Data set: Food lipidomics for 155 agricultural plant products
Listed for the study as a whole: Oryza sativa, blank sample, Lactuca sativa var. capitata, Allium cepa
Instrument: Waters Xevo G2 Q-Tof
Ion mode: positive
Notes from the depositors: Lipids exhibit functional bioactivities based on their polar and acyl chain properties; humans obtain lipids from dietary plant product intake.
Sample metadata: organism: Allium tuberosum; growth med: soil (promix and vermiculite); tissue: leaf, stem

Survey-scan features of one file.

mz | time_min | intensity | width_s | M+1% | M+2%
194.998 | 0.39 | 7.5e2 | 6 | - | -
290.992 | 0.39 | 3.3e2 | 4 | - | -
209.154 | 0.39 | 2.9e2 | 10 | - | -
217.049 | 0.39 | 1.0e3 | 5 | - | -
131.030 | 0.39 | 4.7e2 | 1 | - | -
219.036 | 0.39 | 4.5e2 | 4 | - | -
103.958 | 0.39 | 3.9e2 | 2 | - | -
292.198 | 0.39 | 3.7e2 | 1 | - | -
281.016 | 0.39 | 3.5e2 | 4 | - | -
169.072 | 0.39 | 3.3e2 | 5 | - | -
146.017 | 0.39 | 2.6e2 | 3 | - | -
155.975 | 0.39 | 2.5e2 | 5 | - | -
285.015 | 0.40 | 7.1e2 | 6 | - | -
163.076 | 0.40 | 3.3e2 | 2 | - | -
227.162 | 0.40 | 2.9e2 | 2 | - | -
211.174 | 0.40 | 2.8e2 | 2 | - | -
171.149 | 0.40 | 9.2e2 | 6 | - | -
130.039 | 0.40 | 8.8e2 | 8 | - | -
149.029 | 0.40 | 6.9e2 | 2 | - | -
397.037 | 0.40 | 5.6e2 | 2 | - | -
240.987 | 0.40 | 5.4e2 | 4 | - | -
247.062 | 0.40 | 4.0e2 | 5 | - | -
197.000 | 0.40 | 3.9e2 | 4 | - | -
233.155 | 0.40 | 3.8e2 | 3 | - | -
176.981 | 0.40 | 3.2e2 | 4 | - | -
123.083 | 0.40 | 3.2e2 | 2 | - | -
161.098 | 0.40 | 2.8e2 | 4 | - | -
330.997 | 0.41 | 9.9e2 | 5 | - | -
187.128 | 0.41 | 2.9e2 | 5 | - | -
195.140 | 0.41 | 2.8e2 | 2 | - | -
233.149 | 0.41 | 2.8e2 | 4 | - | -
122.993 | 0.41 | 2.7e2 | 2 | - | -
332.993 | 0.41 | 8.0e2 | 2 | - | -
190.954 | 0.41 | 4.4e2 | 2 | - | -
275.012 | 0.41 | 3.9e2 | 1 | - | -
197.005 | 0.41 | 3.8e2 | 2 | - | -
226.181 | 0.41 | 3.8e2 | 4 | - | -
119.000 | 0.42 | 4.6e2 | 2 | - | -
211.133 | 0.42 | 3.7e2 | 2 | - | -
241.142 | 0.42 | 3.6e2 | 1 | - | -
170.131 | 0.42 | 6.4e2 | 2 | - | -
155.967 | 0.42 | 4.2e2 | 2 | - | -
273.184 | 0.42 | 3.8e2 | 2 | - | -
323.029 | 0.42 | 3.2e2 | 1 | - | -
315.021 | 0.42 | 2.6e2 | 3 | - | -
171.152 | 0.43 | 4.1e2 | 2 | - | -
129.103 | 0.43 | 3.0e2 | 3 | - | -
136.955 | 0.43 | 2.7e2 | 2 | - | -
228.199 | 0.43 | 7.1e2 | 3 | - | -
146.978 | 0.43 | 5.9e2 | 2 | - | -
155.980 | 0.43 | 4.7e2 | 3 | - | -
315.120 | 0.43 | 4.3e2 | 2 | - | -
270.203 | 0.43 | 4.1e2 | 3 | - | -
205.140 | 0.43 | 2.6e2 | 2 | - | -
291.194 | 0.44 | 1.1e3 | 3 | - | -
228.194 | 0.44 | 8.1e2 | 3 | - | -
104.985 | 0.44 | 4.7e2 | 5 | - | -
289.178 | 0.44 | 2.8e2 | 1 | - | -
285.012 | 0.44 | 3.9e2 | 2 | - | -
137.012 | 0.44 | 4.5e2 | 4 | - | -
163.116 | 0.44 | 3.6e2 | 3 | - | -
195.003 | 0.44 | 3.4e2 | 2 | - | -
149.932 | 0.45 | 7.8e2 | 7 | - | -
197.000 | 0.45 | 5.9e2 | 2 | - | -
177.061 | 0.45 | 4.3e2 | 1 | - | -
293.206 | 0.45 | 2.9e2 | 3 | - | -
199.187 | 0.45 | 3.3e2 | 4 | - | -
397.050 | 0.46 | 3.6e2 | 3 | - | -
182.130 | 0.46 | 4.1e2 | 4 | - | -
309.949 | 0.46 | 3.0e2 | 4 | - | -
273.188 | 0.46 | 2.9e2 | 4 | - | -
146.982 | 0.47 | 4.7e2 | 12 | - | -
317.209 | 0.47 | 2.9e2 | 4 | - | -
203.055 | 0.47 | 4.8e2 | 4 | - | -
163.110 | 0.47 | 2.5e2 | 2 | - | -
291.196 | 0.47 | 7.0e2 | 4 | - | -
149.935 | 0.47 | 6.0e2 | 2 | - | -
182.990 | 0.47 | 4.2e2 | 1 | - | -
129.036 | 0.48 | 9.6e2 | 2 | - | -
268.191 | 0.48 | 5.0e2 | 2 | - | -
195.140 | 0.48 | 3.1e2 | 2 | - | -
311.948 | 0.48 | 3.0e2 | 3 | - | -
207.140 | 0.49 | 6.8e2 | 3 | - | -
200.134 | 0.49 | 3.2e2 | 4 | - | -
104.982 | 0.49 | 3.0e2 | 1 | - | -
326.054 | 0.49 | 2.9e2 | 4 | - | -
144.983 | 0.49 | 1.0e3 | 8 | - | -
129.040 | 0.49 | 7.2e2 | 4 | - | -
283.155 | 0.49 | 4.6e2 | 6 | - | -
182.122 | 0.49 | 2.9e2 | 4 | - | -
207.145 | 0.49 | 2.8e2 | 4 | - | -
147.032 | 0.51 | 6.0e2 | 2 | - | -
149.026 | 0.51 | 5.7e2 | 2 | - | -
147.117 | 0.52 | 1.1e3 | 4 | - | -
149.929 | 0.53 | 6.7e2 | 4 | - | -
190.953 | 0.53 | 4.5e2 | 4 | - | -
170.130 | 0.53 | 4.4e2 | 13 | - | -
181.120 | 0.54 | 1.3e3 | 4 | - | -
250.209 | 0.54 | 4.1e2 | 3 | - | -
137.063 | 0.55 | 7.3e2 | 6 | - | -
165.054 | 0.55 | 5.0e2 | 3 | - | -
317.213 | 0.56 | 3.6e2 | 5 | - | -
103.955 | 0.56 | 2.5e2 | 2 | - | -
147.120 | 0.57 | 1.2e3 | 5 | - | -
175.113 | 0.57 | 8.3e2 | 7 | - | -
249.206 | 0.58 | 1.0e3 | 7 | - | -
148.120 | 0.58 | 3.0e2 | 2 | - | -
774.483 | 0.58 | 2.5e2 | 6 | - | -
241.200 | 0.58 | 3.7e2 | 9 | - | -
173.157 | 0.58 | 3.1e2 | 3 | - | -
185.109 | 0.59 | 8.4e2 | 6 | - | -
221.151 | 0.59 | 4.7e2 | 6 | - | -
772.450 | 0.59 | 4.2e2 | 5 | 55 | 55
190.958 | 0.61 | 8.3e2 | 3 | - | -
184.101 | 0.61 | 6.1e2 | 7 | - | -
204.138 | 0.61 | 5.5e2 | 6 | - | -
293.210 | 0.61 | 3.1e2 | 5 | - | -
182.989 | 0.62 | 3.2e2 | 4 | - | -
225.199 | 0.65 | 7.9e2 | 6 | - | -
171.150 | 0.65 | 5.1e2 | 6 | - | -
271.141 | 0.65 | 4.1e2 | 4 | - | -
181.120 | 0.66 | 3.9e2 | 2 | - | -
188.957 | 0.67 | 5.8e2 | 7 | - | -
197.002 | 0.68 | 5.0e2 | 16 | - | -
772.441 | 0.69 | 6.2e2 | 14 | - | -
196.141 | 0.69 | 4.0e2 | 1 | - | -
177.117 | 0.70 | 3.6e2 | 3 | - | -
149.132 | 0.70 | 3.5e2 | 3 | - | -
288.293 | 0.71 | 7.4e2 | 4 | - | -
155.976 | 0.71 | 5.8e2 | 2 | - | -
182.987 | 0.71 | 4.3e2 | 2 | - | -
181.129 | 0.71 | 3.1e2 | 1 | - | -
196.144 | 0.71 | 2.6e2 | 2 | - | -
118.088 | 0.72 | 7.4e2 | 6 | - | -
792.427 | 0.72 | 2.8e2 | 2 | - | -
213.150 | 0.72 | 6.9e2 | 3 | - | -
343.227 | 0.72 | 6.0e2 | 2 | - | -
774.468 | 0.72 | 5.6e2 | 1 | - | -
149.933 | 0.73 | 8.6e2 | 7 | - | -
275.205 | 0.73 | 2.8e2 | 2 | - | -
188.961 | 0.74 | 5.0e2 | 2 | - | -
196.140 | 0.74 | 2.6e2 | 2 | - | -
227.066 | 0.74 | 1.0e3 | 3 | - | -
190.952 | 0.74 | 3.9e2 | 3 | - | -
293.210 | 0.74 | 3.1e2 | 3 | - | -
146.982 | 0.74 | 5.6e2 | 7 | - | -
177.131 | 0.74 | 3.3e2 | 3 | - | -
188.957 | 0.75 | 8.2e2 | 2 | - | -
230.248 | 0.75 | 5.5e2 | 10 | - | -
149.030 | 0.75 | 3.8e2 | 2 | - | -
786.467 | 0.75 | 3.1e2 | 2 | - | -
348.894 | 0.76 | 5.1e2 | 2 | - | -
149.025 | 0.76 | 2.7e2 | 2 | - | -
218.154 | 0.76 | 7.0e2 | 3 | - | -
348.899 | 0.77 | 6.6e2 | 2 | - | -
218.159 | 0.77 | 4.1e2 | 3 | - | -
218.149 | 0.77 | 3.2e2 | 2 | - | -
170.127 | 0.77 | 4.1e2 | 2 | - | -
202.123 | 0.78 | 4.8e2 | 6 | - | -
279.156 | 0.78 | 3.2e2 | 2 | - | -
129.104 | 0.78 | 3.2e2 | 4 | - | -
188.959 | 0.79 | 5.6e2 | 5 | - | -
343.230 | 0.79 | 4.8e2 | 2 | - | -
149.022 | 0.79 | 4.8e2 | 1 | - | -
784.427 | 0.79 | 3.1e2 | 2 | - | -
213.150 | 0.79 | 2.9e2 | 2 | - | -
350.893 | 0.79 | 7.5e2 | 5 | - | -
118.087 | 0.79 | 6.2e2 | 6 | - | -
196.998 | 0.80 | 5.6e2 | 1 | - | -
227.064 | 0.80 | 1.6e3 | 5 | - | -
155.971 | 0.80 | 2.9e2 | 3 | - | -
170.129 | 0.81 | 5.9e2 | 3 | - | -
190.965 | 0.81 | 4.5e2 | 2 | - | -
270.203 | 0.82 | 4.0e2 | 3 | - | -
269.205 | 0.82 | 1.4e3 | 2 | - | -
288.289 | 0.82 | 9.5e2 | 5 | - | -
350.899 | 0.83 | 7.0e2 | 3 | - | -
291.198 | 0.83 | 3.0e2 | 8 | - | -
324.237 | 0.83 | 4.8e2 | 3 | - | -
171.151 | 0.83 | 3.9e2 | 5 | - | -
244.260 | 0.83 | 3.5e2 | 1 | - | -
182.987 | 0.84 | 3.6e2 | 2 | 23 | -
155.977 | 0.84 | 3.2e2 | 3 | - | -
363.175 | 0.85 | 3.3e2 | 2 | - | -
149.025 | 0.85 | 3.1e2 | 3 | - | -
343.224 | 0.85 | 3.0e2 | 1 | - | -
118.084 | 0.85 | 6.0e2 | 1 | - | -
190.960 | 0.86 | 5.7e2 | 8 | - | -
118.089 | 0.87 | 4.2e2 | 4 | - | -
315.192 | 0.88 | 3.7e2 | 4 | - | -
144.984 | 0.88 | 9.6e2 | 7 | - | -
772.455 | 0.88 | 6.0e2 | 2 | - | -
188.960 | 0.88 | 5.8e2 | 1 | - | -
199.174 | 0.88 | 3.4e2 | 2 | - | -
315.186 | 0.88 | 3.2e2 | 2 | - | -
294.218 | 0.89 | 9.9e2 | 2 | - | -
241.200 | 0.89 | 3.5e2 | 3 | - | -
227.167 | 0.89 | 1.1e3 | 6 | - | -
190.959 | 0.89 | 4.9e2 | 2 | - | -
153.130 | 0.89 | 4.0e2 | 5 | - | -
135.118 | 0.90 | 3.8e2 | 6 | - | -
342.942 | 0.90 | 2.6e2 | 1 | - | -
155.974 | 0.90 | 6.5e2 | 2 | - | -
288.295 | 0.90 | 5.6e2 | 3 | - | -
269.197 | 0.90 | 3.2e2 | 2 | - | -
191.180 | 0.90 | 2.8e2 | 4 | - | -
171.152 | 0.91 | 3.5e2 | 2 | - | -
135.122 | 0.91 | 2.6e2 | 2 | - | -
190.957 | 0.91 | 4.4e2 | 3 | - | -
182.985 | 0.91 | 2.8e2 | 2 | - | -
129.104 | 0.91 | 2.5e2 | 1 | - | -
324.234 | 0.92 | 6.3e2 | 5 | - | -
453.323 | 0.92 | 1.4e3 | 3 | 22 | -
228.168 | 0.92 | 2.7e2 | 2 | - | -
324.245 | 0.93 | 4.8e2 | 3 | - | -
309.242 | 0.93 | 2.7e2 | 2 | - | -
147.936 | 0.93 | 5.1e2 | 2 | - | -
197.001 | 0.94 | 6.1e2 | 5 | - | -
275.198 | 0.94 | 1.3e3 | 3 | - | -
118.086 | 0.94 | 5.5e2 | 3 | - | -
188.960 | 0.95 | 5.6e2 | 5 | - | -
118.090 | 0.95 | 3.1e2 | 2 | - | -
149.932 | 0.95 | 7.8e2 | 10 | - | -
279.093 | 0.95 | 3.1e2 | 3 | - | -
146.983 | 0.96 | 6.0e2 | 3 | - | -
277.181 | 0.96 | 4.3e2 | 2 | - | -
277.214 | 0.96 | 2.9e2 | 3 | - | -
182.988 | 0.96 | 2.8e2 | 3 | - | -
294.211 | 0.96 | 1.6e3 | 2 | - | -
221.119 | 0.96 | 1.2e3 | 3 | - | -
129.100 | 0.96 | 2.6e2 | 2 | - | -
323.211 | 0.96 | 2.9e2 | 2 | - | -
211.135 | 0.97 | 3.5e2 | 2 | - | -
196.998 | 0.97 | 3.8e2 | 2 | - | -
453.327 | 0.98 | 8.1e2 | 2 | - | -
203.109 | 0.98 | 5.1e2 | 3 | - | -
277.175 | 0.99 | 5.1e2 | 2 | - | -
220.172 | 0.99 | 3.1e2 | 2 | - | -
435.287 | 1.00 | 3.5e2 | 4 | - | -
146.980 | 1.01 | 4.0e2 | 2 | - | -
197.001 | 1.02 | 4.9e2 | 4 | - | -
311.252 | 1.02 | 3.3e2 | 4 | - | -
295.202 | 1.03 | 2.6e2 | 2 | - | -
147.927 | 1.03 | 6.8e2 | 3 | - | -
223.062 | 1.03 | 4.2e2 | 6 | - | -
391.275 | 1.03 | 3.5e2 | 2 | - | -
190.959 | 1.04 | 7.4e2 | 5 | - | -
170.130 | 1.04 | 6.0e2 | 5 | - | -
323.213 | 1.04 | 2.8e2 | 3 | - | -
144.981 | 1.04 | 1.0e3 | 6 | - | -
241.205 | 1.04 | 4.3e2 | 3 | - | -
330.259 | 1.04 | 3.7e2 | 2 | - | -
118.084 | 1.04 | 4.8e2 | 3 | - | -
297.082 | 1.04 | 3.1e2 | 2 | - | -
149.024 | 1.05 | 4.4e2 | 2 | - | -
129.103 | 1.05 | 2.9e2 | 2 | - | -
182.983 | 1.05 | 3.1e2 | 6 | - | -
187.141 | 1.06 | 3.0e2 | 1 | - | -
190.954 | 1.07 | 5.9e2 | 2 | - | -
277.175 | 1.07 | 4.9e2 | 3 | - | -
155.974 | 1.07 | 3.7e2 | 2 | - | -
309.214 | 1.07 | 3.6e2 | 3 | - | -
182.986 | 1.07 | 3.3e2 | 3 | - | -
144.987 | 1.07 | 2.9e2 | 3 | - | -
149.026 | 1.08 | 4.0e2 | 2 | - | -
330.262 | 1.09 | 5.0e2 | 4 | - | -
170.128 | 1.09 | 7.9e2 | 1 | - | -
296.221 | 1.09 | 3.0e2 | 1 | - | -
147.930 | 1.10 | 9.7e2 | 9 | - | -
219.176 | 1.10 | 3.8e2 | 1 | - | -
770.448 | 1.10 | 3.7e2 | 1 | - | -
309.219 | 1.10 | 5.0e2 | 3 | - | -
327.230 | 1.10 | 4.5e2 | 3 | - | -
196.998 | 1.11 | 5.0e2 | 3 | - | -
599.405 | 1.11 | 4.7e2 | 3 | 45 | -
171.149 | 1.11 | 3.2e2 | 2 | - | -
269.192 | 1.11 | 2.7e2 | 2 | - | -
293.202 | 1.12 | 6.6e2 | 2 | - | -
768.448 | 1.12 | 3.1e2 | 2 | - | -
774.476 | 1.12 | 3.6e2 | 2 | - | -
182.982 | 1.12 | 3.0e2 | 3 | - | -
170.128 | 1.13 | 6.5e2 | 3 | - | -
149.930 | 1.13 | 9.1e2 | 13 | - | -
190.958 | 1.14 | 6.6e2 | 5 | - | -
293.212 | 1.14 | 6.5e2 | 3 | - | -
146.977 | 1.14 | 2.8e2 | 1 | - | -
298.196 | 1.14 | 3.7e2 | 4 | - | -
297.195 | 1.15 | 1.0e3 | 4 | - | -
170.131 | 1.15 | 5.9e2 | 4 | - | -
599.407 | 1.15 | 5.8e2 | 2 | - | -
769.471 | 1.15 | 3.0e2 | 2 | - | -
599.416 | 1.15 | 4.8e2 | 3 | - | -
219.173 | 1.15 | 4.2e2 | 4 | - | -
267.192 | 1.15 | 3.3e2 | 2 | - | -
146.981 | 1.16 | 3.5e2 | 4 | - | -
197.001 | 1.16 | 4.3e2 | 4 | - | -
768.464 | 1.16 | 3.7e2 | 3 | - | -
188.956 | 1.16 | 8.2e2 | 2 | - | -
249.179 | 1.16 | 4.3e2 | 2 | - | -
118.087 | 1.17 | 1.1e3 | 2 | - | -
277.217 | 1.17 | 9.3e2 | 4 | - | -
743.439 | 1.17 | 2.8e2 | 2 | - | -
182.988 | 1.17 | 2.7e2 | 5 | - | -
277.213 | 1.18 | 8.6e2 | 2 | - | -
278.220 | 1.18 | 5.0e2 | 3 | - | -
373.248 | 1.18 | 5.0e2 | 1 | - | -
601.417 | 1.18 | 5.4e2 | 4 | - | -
391.276 | 1.18 | 3.4e2 | 3 | - | -
756.449 | 1.19 | 5.6e2 | 2 | - | -
195.136 | 1.19 | 3.2e2 | 2 | - | -
599.421 | 1.19 | 4.0e2 | 4 | - | -
373.257 | 1.19 | 2.7e2 | 3 | - | -
694.388 | 1.20 | 2.7e2 | 2 | - | -
296.256 | 1.20 | 2.6e2 | 2 | - | -
268.192 | 1.21 | 2.6e2 | 6 | - | -
149.926 | 1.22 | 7.4e2 | 2 | - | -
161.060 | 1.22 | 6.6e2 | 2 | - | -
167.111 | 1.22 | 3.3e2 | 2 | - | -
618.426 | 1.22 | 2.5e2 | 1 | - | -
275.198 | 1.22 | 8.3e2 | 3 | - | -
200.200 | 1.22 | 5.7e2 | 2 | - | -
742.490 | 1.22 | 3.9e2 | 2 | - | -
146.979 | 1.22 | 3.2e2 | 2 | - | -
205.088 | 1.22 | 2.7e2 | 2 | - | -
277.213 | 1.23 | 7.8e2 | 2 | 22 | -
171.145 | 1.23 | 4.8e2 | 2 | - | -
601.412 | 1.23 | 2.7e2 | 2 | - | -
197.000 | 1.23 | 4.7e2 | 4 | - | -
211.114 | 1.23 | 3.8e2 | 1 | - | -
311.119 | 1.23 | 3.3e2 | 1 | - | -
190.961 | 1.23 | 5.7e2 | 4 | - | -
519.327 | 1.23 | 5.3e2 | 2 | - | -
296.264 | 1.23 | 2.5e2 | 1 | - | -
188.957 | 1.24 | 6.7e2 | 12 | - | -
311.108 | 1.24 | 4.8e2 | 2 | - | -
182.984 | 1.24 | 3.4e2 | 6 | - | -
105.000 | 1.26 | 8.0e2 | 5 | - | -
280.159 | 1.26 | 4.7e2 | 4 | - | -
334.291 | 1.26 | 3.5e2 | 2 | - | -
161.063 | 1.27 | 8.9e2 | 5 | - | -
265.139 | 1.27 | 3.3e2 | 2 | - | -
167.036 | 1.27 | 3.2e2 | 3 | - | -
317.290 | 1.27 | 8.5e2 | 3 | - | -
296.258 | 1.27 | 6.4e2 | 4 | - | -
205.084 | 1.28 | 7.8e2 | 6 | - | -
315.275 | 1.28 | 7.2e2 | 3 | - | -
519.336 | 1.28 | 4.7e2 | 4 | 37 | -
155.974 | 1.28 | 3.6e2 | 4 | - | -
197.004 | 1.28 | 3.0e2 | 4 | - | -
207.157 | 1.28 | 2.8e2 | 7 | - | -
191.065 | 1.29 | 3.2e2 | 7 | - | -
383.257 | 1.30 | 7.6e2 | 5 | - | -
188.961 | 1.30 | 4.5e2 | 7 | - | -
476.276 | 1.31 | 3.9e2 | 5 | - | -
334.285 | 1.34 | 4.5e2 | 2 | - | -
770.472 | 1.34 | 5.4e2 | 2 | - | -
856.548 | 1.34 | 4.9e2 | 5 | - | -
118.083 | 1.35 | 3.4e2 | 3 | - | -
476.288 | 1.35 | 2.5e2 | 1 | - | -
316.322 | 1.36 | 4.8e2 | 5 | - | -
856.537 | 1.37 | 9.5e2 | 4 | - | -
188.954 | 1.37 | 9.1e2 | 3 | - | -
618.420 | 1.37 | 4.1e2 | 2 | - | -
599.414 | 1.38 | 3.9e2 | 2 | - | -
149.931 | 1.38 | 7.6e2 | 14 | - | -
602.434 | 1.38 | 5.2e2 | 2 | - | -
314.274 | 1.38 | 3.9e2 | 1 | - | -
519.312 | 1.38 | 2.8e2 | 3 | - | -
118.086 | 1.39 | 4.8e2 | 5 | - | -
519.328 | 1.39 | 3.7e2 | 2 | - | -
171.150 | 1.39 | 3.7e2 | 3 | - | -
146.982 | 1.40 | 2.6e2 | 4 | - | -
241.212 | 1.40 | 2.9e2 | 2 | - | -
182.979 | 1.40 | 2.5e2 | 2 | - | -
601.426 | 1.41 | 7.1e2 | 7 | - | -
170.129 | 1.41 | 5.9e2 | 14 | - | -
599.408 | 1.41 | 5.8e2 | 2 | - | -
332.287 | 1.41 | 4.7e2 | 1 | - | -
144.985 | 1.41 | 4.0e2 | 5 | - | -
786.534 | 1.41 | 3.2e2 | 2 | - | -
643.228 | 1.42 | 2.8e2 | 2 | - | -
1014.552 | 1.42 | 2.7e2 | 2 | - | -
188.950 | 1.42 | 5.0e2 | 2 | - | -
600.427 | 1.42 | 3.6e2 | 3 | - | -
190.956 | 1.43 | 7.3e2 | 5 | - | -
277.210 | 1.43 | 5.5e2 | 2 | - | -
197.001 | 1.43 | 3.4e2 | 2 | - | -
754.476 | 1.43 | 3.8e2 | 1 | - | -
277.218 | 1.44 | 8.3e2 | 2 | - | -
144.982 | 1.44 | 7.2e2 | 6 | - | -
199.165 | 1.44 | 3.9e2 | 2 | - | -
856.549 | 1.45 | 6.3e2 | 2 | - | -
147.931 | 1.45 | 7.1e2 | 14 | - | -
519.330 | 1.45 | 3.1e2 | 3 | - | -
391.287 | 1.46 | 5.7e2 | 2 | - | -
752.460 | 1.46 | 3.3e2 | 5 | - | -
719.436 | 1.46 | 2.7e2 | 2 | - | -
298.267 | 1.47 | 1.6e3 | 4 | - | -
830.595 | 1.47 | 5.5e2 | 6 | - | -
300.288 | 1.47 | 4.3e2 | 6 | - | -
